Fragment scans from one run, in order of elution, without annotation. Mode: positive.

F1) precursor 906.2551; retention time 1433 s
147.0653:26 149.0444:37 167.0546:3 184.0728:17 207.0319:20 221.0838:74 225.0424:28 239.0945:14 266.9984:19 281.0504:64 285.0091:19 295.1025:5 299.0608:27 324.9853:3 326.9646:7 341.0169:100 344.9753:6 355.0689:97 359.0277:39 400.9837:21 415.0360:20 418.9934:4 429.0879:30 475.0028:6

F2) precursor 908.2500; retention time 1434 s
147.0653:33 149.0444:62 207.0318:27 221.0838:100 222.0841:25 223.0801:21 225.0423:33 227.0385:8 239.0945:20 266.9980:22 267.9975:8 281.0504:66 282.0508:24 283.0479:24 285.0091:25 299.0605:27 300.0620:8 301.0581:8 341.0170:95 342.0175:37 343.0145:46 355.0688:96 356.0695:44 357.0668:53 359.0275:39 360.0282:18 361.0251:22 400.9839:16 401.9834:8 402.9817:14 415.0355:18 416.0374:10 417.0334:13 429.0876:26 430.0868:16 431.0864:19

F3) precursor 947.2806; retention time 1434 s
280.0236:27 341.3970:7 487.5191:18 553.7631:11 604.6143:6 665.5942:8 690.6931:12 694.5431:7 742.8165:35 764.6979:28 796.9445:12 798.5250:11 810.2325:9 815.6555:4 835.5583:5 857.9980:5 864.6339:100 865.7295:36 868.5687:12 869.8554:14 883.6216:11 886.6415:25 887.6069:29 888.5966:31 889.6385:51 897.7140:64 902.6121:4 908.7642:9 909.6254:10 910.8591:3 911.8011:72 914.7701:8 921.9030:5 928.7142:55 930.2808:12 938.2183:6

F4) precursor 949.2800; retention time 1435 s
530.4073:6 577.4263:7 668.2809:4 766.4266:9 804.4314:10 834.6321:5 837.7042:4 863.5883:100 864.6985:42 866.7950:5 889.5064:4 890.5521:9 891.6354:7 899.4070:11 911.7086:4 913.3734:32

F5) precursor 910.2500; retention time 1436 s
147.0652:41 149.0445:63 207.0314:20 221.0838:86 222.0847:29 223.0804:45 225.0422:36 227.0396:21 239.0942:23 266.9979:23 268.9956:16 281.0505:54 282.0514:33 283.0475:51 285.0091:17 287.0043:13 299.0616:20 300.0613:15 301.0580:16 341.0171:63 342.0176:59 343.0153:78 344.0154:22 345.0110:14 355.0692:67 356.0698:54 357.0668:100 358.0670:32 359.0314:33 360.0294:24 361.0260:29 402.9824:21 417.0331:21 430.0877:13 431.0863:32 433.0865:13

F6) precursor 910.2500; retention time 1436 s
207.0249:3 221.0164:7 250.9777:3 266.9678:8 268.0189:6 269.0095:9 281.0314:12 281.9671:7 282.9941:8 284.0495:5 295.0828:3 299.2256:4 326.9827:5 340.9738:21 342.0626:14 342.9669:30 344.0064:9 345.0178:8 354.9828:39 356.0187:31 356.9864:58 357.9497:25 358.9321:12 360.8252:4 428.9614:42 430.0128:48 430.9862:100 432.0103:51 432.9877:51 504.0787:3 505.0665:7 506.1003:4 892.4847:3 893.2650:7

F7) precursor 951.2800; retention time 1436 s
319.0434:14 503.4525:15 525.4514:10 534.9324:12 585.3053:41 609.3729:12 617.6047:24 634.7151:15 649.5258:37 668.2201:11 684.4110:8 767.6406:10 809.4735:37 815.6268:14 835.7147:45 837.6925:16 843.8400:13 856.4985:17 858.5830:8 862.8179:23 865.7379:62 868.7184:24 869.5951:11 877.6410:9 890.5544:48 891.5961:60 892.6361:85 893.7259:16 896.6782:26 898.6241:42 911.3257:32 912.5901:100 914.2043:49 915.4894:30 916.1644:10 921.7308:12

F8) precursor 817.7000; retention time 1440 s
184.0366:100 185.0551:25 186.0633:10 799.1911:3 799.7979:20

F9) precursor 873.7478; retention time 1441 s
214.0875:12 250.0681:31 267.9690:65 268.9442:9 309.2812:20 381.2659:17 489.3922:7 518.8784:27 526.7726:24 540.3245:16 576.5259:24 590.4646:43 594.2593:6 595.2159:44 600.5187:23 615.4207:39 621.3835:37 635.3401:24 688.7232:41 690.8553:55 755.5945:24 815.5129:71 828.7819:20 844.5342:16 850.7613:67 855.3915:100 855.9980:8 856.5983:28 857.3802:12

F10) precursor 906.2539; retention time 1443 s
124.9995:3 147.0653:5 149.0445:8 184.0729:100 185.0766:10 207.0322:4 221.0839:16 225.0424:6 239.0945:4 266.9984:4 281.0507:12 285.0094:4 299.0614:5 341.0172:19 355.0691:21 359.0276:9 400.9834:4 415.0358:4 429.0882:7

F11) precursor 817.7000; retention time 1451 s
184.0273:100 185.0353:24 185.9872:8 799.6071:22

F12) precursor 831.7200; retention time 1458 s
184.0368:100 185.0153:27 186.0076:9 813.6868:27

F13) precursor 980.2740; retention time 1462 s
147.0654:28 149.0446:48 207.0320:24 209.0112:3 221.0841:78 225.0426:36 239.0945:15 266.9987:20 281.0508:100 285.0095:18 295.1029:4 299.0610:40 324.9863:4 326.9653:14 341.0173:92 344.9760:10 355.0693:75 359.0282:39 400.9836:17 415.0360:41 418.9940:3 429.0880:21 475.0026:7

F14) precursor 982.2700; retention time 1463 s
147.0653:42 149.0446:67 151.0416:7 207.0319:32 221.0840:92 222.0842:18 223.0805:16 225.0424:41 239.0944:19 266.9987:22 281.0507:100 282.0511:31 283.0477:29 285.0092:18 299.0610:47 300.0617:13 301.0591:11 326.9638:11 341.0170:85 342.0179:37 343.0151:33 344.9750:7 355.0692:62 356.0700:27 357.0673:32 359.0274:31 360.0285:15 361.0256:16 400.9846:11 402.9822:7 415.0360:27 416.0357:17 417.0333:21 429.0883:13 430.0894:8 431.0862:11

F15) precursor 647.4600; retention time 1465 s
347.1259:7 385.1861:12 441.2428:100 591.3461:31

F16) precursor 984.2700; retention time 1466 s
220.9895:8 248.9455:7 250.9848:8 266.9236:17 268.9927:11 269.9552:6 280.9592:82 281.9511:46 283.0387:82 283.9480:18 299.0184:6 300.0852:6 300.9432:8 324.9344:6 325.9501:7 340.9668:28 342.0237:16 343.0044:40 343.9351:10 355.0853:32 356.0524:40 356.9845:47 358.0188:16 359.0842:12 417.0156:15 429.0162:51 430.0463:44 431.0283:100 432.0480:42 433.0598:25 503.0644:21 504.0899:31 505.0295:70 506.0062:51 506.9887:43 967.0851:21

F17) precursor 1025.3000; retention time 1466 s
355.1072:12 548.5917:11 583.3240:8 603.5059:22 668.8397:74 822.5667:11 837.9199:34 851.6140:66 879.6770:13 901.7548:36 909.5498:100 966.0120:26 967.7963:10 972.8508:34 982.5698:24 988.4570:27 994.4831:10 996.5181:42

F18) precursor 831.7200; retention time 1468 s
184.0120:100 185.0271:22 185.9872:7 813.6817:17

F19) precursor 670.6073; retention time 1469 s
652.6331:100

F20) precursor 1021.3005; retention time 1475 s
370.8536:16 404.2792:10 617.7051:11 631.6574:8 716.3653:19 717.6160:9 736.3762:9 743.5588:9 745.0521:17 754.5405:9 761.3514:10 791.6473:10 806.7734:9 823.7452:9 843.7165:13 851.6664:10 875.9843:8 878.5323:22 881.5564:21 886.7472:11 901.5667:9 903.5925:74 905.8128:8 918.6387:15 936.5181:77 958.4892:8 960.6621:10 961.4506:100 962.7112:53 963.5339:89 983.4975:8 984.6658:10 985.4778:33 1002.8610:16 1003.4926:18 1004.5562:11

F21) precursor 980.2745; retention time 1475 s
115.9638:3 135.9787:3 147.0649:27 149.0445:49 207.0316:20 208.0328:4 221.0839:78 225.0427:34 239.0940:12 266.9985:15 281.0504:100 285.0092:18 288.9509:4 299.0603:41 326.9640:7 341.0169:91 344.9737:9 355.0690:71 359.0268:43 400.9839:16 415.0352:33 429.0894:13 431.0776:4 432.6993:4 474.0364:3 475.0033:7 593.5206:4 645.4261:3 663.0145:4 780.0903:3 894.7690:4

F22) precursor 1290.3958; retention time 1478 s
754.5280:12 846.7368:16 1007.7537:17 1033.8407:16 1195.9757:100 1200.6256:23 1205.7839:30 1230.7495:50 1237.0176:77 1237.8025:15 1238.6796:37 1239.9221:64 1240.9558:19 1242.2209:34 1247.0717:34 1271.8707:17 1273.0588:12

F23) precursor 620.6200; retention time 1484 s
250.1830:13 251.2004:13 252.2154:6 264.2330:73 265.2263:82 266.2186:22 282.2278:9 283.2455:9 284.3004:3 354.3675:5 355.3344:7 589.4871:16 590.5476:16 600.7711:6 601.6043:100 602.5437:100

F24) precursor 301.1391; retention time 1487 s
81.0434:5 100.9884:14 104.1378:5 119.1279:9 121.0775:9 141.1245:5 154.8395:3 162.8371:16 171.0049:6 173.0199:17 175.1810:7 181.1440:8 184.8965:11 189.0561:15 189.9983:12 209.1250:8 215.2587:16 219.1930:7 229.1376:3 239.2048:7 240.1088:14 243.0149:5 245.0867:100 257.1317:7 259.3177:6 260.0154:20 271.7050:7 283.1721:82

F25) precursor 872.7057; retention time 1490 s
183.9831:100 464.3006:3 608.5731:4 748.7178:3 812.6911:3 813.5829:3 814.7545:8 826.7227:3 855.8278:4

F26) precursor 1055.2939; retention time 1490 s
147.0653:39 149.0445:69 207.0322:29 221.0838:97 222.0842:21 223.0808:14 225.0423:42 226.0421:10 227.0364:6 239.0944:20 266.9981:20 267.9997:8 268.9952:7 281.0507:100 282.0522:30 283.0483:23 285.0089:30 299.0606:43 300.0609:11 301.0577:8 326.9648:13 341.0165:60 342.0169:27 343.0146:27 344.9753:11 355.0691:85 356.0692:38 357.0673:31 359.0274:28 360.0269:12 361.0252:9 400.9849:12 401.9917:7 415.0357:25 416.0336:14 417.0318:12

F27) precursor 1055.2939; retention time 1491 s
147.0653:34 149.0445:56 150.0432:4 167.0558:6 207.0316:33 208.0337:7 221.0838:93 222.0844:20 225.0424:37 226.0429:8 239.0944:19 265.0203:4 266.9987:21 268.0000:7 281.0506:100 282.0508:29 285.0090:22 286.0092:6 295.1027:7 299.0608:48 300.0618:14 326.9655:13 327.9674:5 341.0169:66 342.0173:29 344.9763:11 355.0691:87 356.0694:38 359.0273:27 360.0280:12 400.9837:17 401.9867:9 415.0359:27 416.0368:19 429.0844:8 430.0883:7

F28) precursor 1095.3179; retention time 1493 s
402.2638:55 430.4016:25 491.2523:15 512.4200:18 630.5750:19 687.4470:15 689.6916:21 750.6923:25 785.6360:23 786.7089:18 788.1368:34 813.6736:45 839.5130:41 842.5997:34 865.6814:39 893.8798:17 907.8843:26 927.8575:19 963.5313:26 983.8085:18 1010.7704:58 1034.9484:18 1035.8507:9 1037.8651:20 1059.8259:12 1074.9274:100 1075.7665:41 1077.9003:56 1086.7098:16

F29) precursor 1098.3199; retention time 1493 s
433.1417:7 517.4984:11 671.4766:10 760.5212:16 953.3255:22 1012.9103:23 1039.6431:48 1074.7485:100

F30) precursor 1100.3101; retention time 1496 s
401.0946:15 429.0017:28 493.4060:14 578.4288:20 605.5336:26 672.4790:31 697.5311:18 790.6829:15 795.7031:23 813.3976:15 862.5402:58 904.7955:25 918.9636:16 935.8709:20 944.9408:36 964.3277:46 968.5444:21 981.8737:24 999.1396:19 1015.6716:59 1023.6548:44 1025.7396:25 1036.6299:18 1039.9199:25 1040.6511:100 1042.0627:34 1045.8872:32 1051.8900:17 1053.7234:21 1057.1517:26 1063.9666:20 1064.6470:61 1065.8201:24 1074.7485:51 1075.5623:24 1081.5906:19

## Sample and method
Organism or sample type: Homo sapiens
Mass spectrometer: LTQ Velos ETD
Sample: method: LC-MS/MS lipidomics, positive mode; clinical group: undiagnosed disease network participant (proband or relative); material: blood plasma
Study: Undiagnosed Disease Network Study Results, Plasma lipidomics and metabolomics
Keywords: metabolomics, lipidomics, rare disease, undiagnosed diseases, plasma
